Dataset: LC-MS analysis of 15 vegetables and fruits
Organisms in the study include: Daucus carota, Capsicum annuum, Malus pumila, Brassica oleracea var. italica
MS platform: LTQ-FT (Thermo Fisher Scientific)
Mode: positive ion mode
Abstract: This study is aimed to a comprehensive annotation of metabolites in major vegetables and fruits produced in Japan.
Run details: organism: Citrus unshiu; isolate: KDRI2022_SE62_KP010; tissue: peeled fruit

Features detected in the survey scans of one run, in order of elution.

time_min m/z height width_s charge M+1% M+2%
79.49 971.611 6.1e4 17 - - -
79.49 612.646 3.4e4 110 - - -
79.54 337.273 3.4e4 21 - - -
79.54 497.269 1.3e4 23 - - -
79.59 843.097 3.0e4 100 - - -
79.59 959.680 2.2e4 76 - - -
79.59 466.290 2.0e4 17 - - -
79.59 496.269 9.3e3 21 - - -
79.65 314.341 2.3e4 15 - - -
79.65 613.691 1.7e4 211 - - -
79.65 382.246 1.1e4 119 - - -
79.71 373.128 4.2e4 25 - - -
79.71 311.221 1.1e4 88 - - -
79.79 343.266 6.3e4 421 1 21 -
79.79 575.503 1.3e4 42 - - -
79.79 253.071 8.0e3 24 - - -
79.96 374.362 5.2e4 19 - - -
80.04 520.267 2.2e4 30 - - -
80.04 357.244 1.1e4 94 - - -
80.22 381.243 2.3e4 573 - - -
80.29 967.421 1.8e4 196 - - -
80.29 295.227 9.4e3 43 - - -
80.38 482.324 3.1e4 31 - - -
80.38 359.261 3.0e4 640 - - -
80.38 835.527 2.7e4 41 - - -
80.38 759.573 1.2e4 89 - - -
80.38 750.986 1.0e4 32 - - -
80.38 510.290 8.4e3 27 - - -
80.38 325.211 6.0e3 20 - - -
80.44 376.288 2.5e4 303 - - -
80.50 532.347 9.9e4 21 1 28 -
80.50 497.310 5.5e4 21 1 25 -
80.50 537.303 5.1e4 21 - - -
80.57 353.268 6.9e4 25 1 21 -
80.57 553.275 2.9e4 15 - - -
80.57 515.321 1.9e4 19 - - -
80.63 323.242 8.3e3 21 - - -
80.63 289.092 6.6e3 40 - - -
80.69 485.287 4.5e4 97 - - -
80.69 966.128 9.4e3 25 - - -
